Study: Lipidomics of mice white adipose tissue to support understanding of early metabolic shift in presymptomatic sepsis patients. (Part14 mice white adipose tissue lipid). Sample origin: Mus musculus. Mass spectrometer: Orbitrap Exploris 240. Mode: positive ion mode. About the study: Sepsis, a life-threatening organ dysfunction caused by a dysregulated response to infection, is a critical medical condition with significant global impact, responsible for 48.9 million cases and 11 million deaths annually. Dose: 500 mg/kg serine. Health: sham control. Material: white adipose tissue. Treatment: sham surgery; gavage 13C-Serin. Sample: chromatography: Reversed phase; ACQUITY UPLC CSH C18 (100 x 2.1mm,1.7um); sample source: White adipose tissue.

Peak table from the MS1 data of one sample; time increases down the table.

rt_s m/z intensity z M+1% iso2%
921 859.679 1.8e6 1 63 20
921 875.653 1.4e6 1 58 23
921 910.786 1.3e6 1 63 22
921 1027.783 9.4e5 2 125 -
921 896.773 6.7e5 1 72 27
921 882.755 6.2e5 1 72 -
921 1027.282 4.5e5 - - -
922 873.838 4.9e5 1 62 -
922 800.751 3.9e5 1 60 -
923 764.676 2.2e6 1 50 14
923 769.632 1.1e6 1 56 14
923 820.738 7.8e5 1 57 65
923 785.607 5.9e5 1 62 27
923 806.723 4.6e5 1 59 -
924 1443.006 4.4e5 1 93 42
925 878.256 3.4e6 2 153 -
925 1128.316 3.0e6 1 108 -
925 795.648 2.3e6 1 50 14
925 1366.404 2.0e6 1 132 -
925 811.622 1.3e6 1 56 23
925 846.753 1.2e6 1 59 22
925 832.739 8.6e5 1 62 19
925 1184.378 5.4e5 1 115 -
927 1469.022 2.2e6 1 90 41
927 1112.376 9.7e5 1 104 101
927 1473.976 5.8e5 1 88 45
927 837.637 3.5e6 1 54 22
927 872.770 3.4e6 1 59 22
927 858.755 2.7e6 1 61 19
927 845.740 1.3e6 - - -
929 1064.292 5.1e5 2 185 -
930 996.823 3.7e5 1 70 27
931 863.653 3.5e6 1 54 22
931 884.771 2.5e6 1 57 -
931 1230.421 2.4e6 1 114 -
931 898.785 4.3e6 1 62 22
934 910.786 4.4e6 1 64 -
934 778.692 5.7e5 1 49 -
935 809.664 3.5e5 1 56 -
935 1441.423 1.7e6 1 98 89
935 1440.422 1.2e6 - - -
935 804.708 1.1e6 1 58 -
935 923.711 5.0e5 - - -
935 1069.350 3.2e5 1 77 36
936 854.724 3.6e5 1 50 -
937 978.851 3.9e5 1 71 -
937 935.782 3.3e5 - - -
937 1101.803 1.1e6 2 124 -
937 1101.301 4.7e5 - - -
938 944.770 2.7e6 1 69 26
938 1202.334 2.4e6 1 111 -
938 835.679 1.8e6 1 55 17
938 886.785 1.8e6 1 60 21
938 949.726 1.1e6 1 54 -
938 873.773 6.5e5 - - -
938 1000.833 5.6e5 1 74 25
938 1258.398 5.3e5 1 109 -
938 986.818 4.7e5 1 66 -
938 972.801 3.4e5 1 64 -
939 851.653 9.4e5 1 60 25
939 965.700 7.9e5 1 67 46
939 849.838 4.2e5 1 54 -
939 861.695 2.0e6 1 59 18
939 912.801 1.8e6 1 68 23
939 877.669 1.3e6 1 59 27
939 1188.393 7.3e5 1 56 39
939 899.790 6.7e5 - - -
939 1471.037 5.9e5 1 87 44
939 1186.394 5.4e5 1 112 -
940 875.853 5.2e5 1 62 21
940 802.765 4.5e5 1 52 -
940 880.718 3.3e5 1 69 -
941 740.676 6.9e5 1 44 -
941 822.750 5.7e5 1 56 67
942 766.692 1.7e6 1 48 19
942 771.647 7.7e5 1 35 -
942 787.622 3.7e5 1 56 -
942 808.739 3.5e5 1 57 -
943 1304.439 1.7e6 1 124 -
943 887.710 4.6e5 1 63 23
944 1361.502 3.7e5 1 97 91
944 797.663 4.2e6 1 61 16
944 813.637 1.9e6 1 53 26
944 882.755 1.2e6 1 60 -
944 903.685 3.5e5 1 69 -
945 848.769 4.6e6 1 52 16
945 834.755 2.2e6 1 55 17
945 1138.312 3.5e5 2 200 -
946 941.699 1.3e6 1 68 -
946 951.743 5.9e5 - - -
946 967.716 4.0e5 1 61 -
946 925.726 2.0e6 1 70 24
946 946.786 1.9e6 1 69 -
946 976.833 1.7e6 - - -
946 978.839 4.7e5 - - -
946 1002.847 4.1e5 - - -
946 228.105 3.8e5 - - -
947 948.800 1.4e6 1 47 -
947 962.818 1.2e6 1 65 31
947 998.840 4.6e5 1 99 -
